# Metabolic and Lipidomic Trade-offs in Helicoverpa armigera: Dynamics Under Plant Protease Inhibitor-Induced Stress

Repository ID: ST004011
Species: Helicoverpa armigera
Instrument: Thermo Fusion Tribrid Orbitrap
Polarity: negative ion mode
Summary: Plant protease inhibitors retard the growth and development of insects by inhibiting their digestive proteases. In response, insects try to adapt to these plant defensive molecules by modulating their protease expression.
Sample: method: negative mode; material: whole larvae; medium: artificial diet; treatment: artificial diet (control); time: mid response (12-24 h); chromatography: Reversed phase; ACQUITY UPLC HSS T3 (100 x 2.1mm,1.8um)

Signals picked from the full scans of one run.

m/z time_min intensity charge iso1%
654.7997 16.45 9.2e3 - -
609.5586 16.48 4.9e4 1 44
820.7340 16.48 1.3e4 - -
774.8008 16.51 7.8e4 1 16
581.5273 16.51 4.0e4 - -
762.7749 16.51 3.9e4 - -
311.2021 16.51 1.4e4 - -
836.7748 16.51 1.0e4 - -
752.3193 16.51 9.7e3 - -
769.0896 16.51 9.2e3 - -
560.8090 16.54 5.0e4 - -
572.8342 16.54 1.8e4 - -
342.9695 16.54 1.3e4 - -
688.7527 16.54 9.8e3 - -
637.5903 16.57 1.9e4 - -
653.8190 16.57 1.4e4 - -
587.8280 16.57 1.1e4 - -
652.8025 16.57 1.1e4 - -
473.2832 16.57 1.1e4 - -
834.7565 16.57 1.0e4 - -
1124.7679 16.57 9.5e3 - -
827.5652 16.57 9.4e3 - -
401.9259 16.60 5.7e4 - -
832.7595 16.60 3.2e4 - -
665.8443 16.60 1.1e4 - -
655.8160 16.60 1.1e4 - -
519.8404 16.60 1.0e4 - -
821.3063 16.60 9.2e3 - -
569.8444 16.63 1.6e4 - -
597.8567 16.63 1.3e4 - -
376.9108 16.63 9.4e3 - -
682.8503 16.63 9.3e3 - -
307.9228 16.66 1.6e4 - -
410.9574 16.66 1.5e4 - -
517.8434 16.66 1.4e4 - -
638.5937 16.66 1.1e4 - -
855.2994 16.66 9.2e3 - -
527.8722 16.69 4.1e4 - -
582.5306 16.69 1.6e4 - -
390.8810 16.69 1.3e4 - -
630.7934 16.72 1.9e4 - -
916.7025 16.72 1.8e4 - -
498.9136 16.72 1.2e4 - -
582.8819 16.72 9.7e3 - -
543.8749 16.72 9.3e3 - -
908.7788 16.75 6.1e4 - -
663.8476 16.75 3.5e4 - -
504.8470 16.75 1.8e4 - -
766.7689 16.75 1.3e4 - -
808.7958 16.75 1.1e4 - -
938.7573 16.75 1.0e4 - -
409.3116 16.78 2.2e4 - -
420.2509 16.78 1.3e4 - -
1036.7218 16.78 1.3e4 - -
733.8329 16.78 1.0e4 - -
1102.7127 16.78 9.9e3 - -
745.8222 16.81 1.4e4 - -
501.8569 16.81 1.3e4 - -
565.1264 16.81 1.2e4 - -
788.7775 16.81 9.6e3 - -
1104.7097 16.81 9.3e3 - -
840.7913 16.84 8.5e4 - -
377.2732 16.84 5.5e4 - -
740.8082 16.84 1.1e4 - -
807.7964 16.87 2.1e4 - -
724.3390 16.87 1.1e4 - -
444.8986 16.87 1.0e4 - -
786.3134 16.87 9.6e3 - -
311.1690 16.90 1.9e4 - -
445.8951 16.90 1.3e4 - -
789.7943 16.90 1.2e4 - -
664.8287 16.90 1.1e4 - -
856.7648 16.90 9.1e3 - -
910.7760 16.93 4.1e4 - -
640.8221 16.93 1.8e4 - -
672.8204 16.93 1.0e4 - -
657.3880 16.93 9.6e3 - -
759.3699 16.93 9.3e3 - -
595.8598 16.96 3.8e4 - -
574.8542 16.96 1.4e4 - -
1010.7607 16.96 1.1e4 - -
961.2965 16.96 1.0e4 - -
753.3185 16.96 9.7e3 - -
1007.7419 16.96 9.4e3 - -
917.7065 16.96 9.2e3 - -
673.8764 16.99 4.1e4 - -
1112.7411 16.99 2.0e4 - -
318.9475 16.99 1.7e4 - -
655.3526 16.99 1.4e4 - -
1161.7788 16.99 1.1e4 - -
876.7838 16.99 1.1e4 - -
1117.7556 16.99 1.1e4 - -
701.1020 16.99 9.7e3 - -
513.8822 17.02 1.7e4 - -
637.8308 17.05 2.3e4 - -
1180.7288 17.05 1.4e4 - -
633.1139 17.05 1.3e4 - -
836.7756 17.05 1.2e4 - -
983.7788 17.05 1.0e4 - -
820.3073 17.05 9.4e3 - -
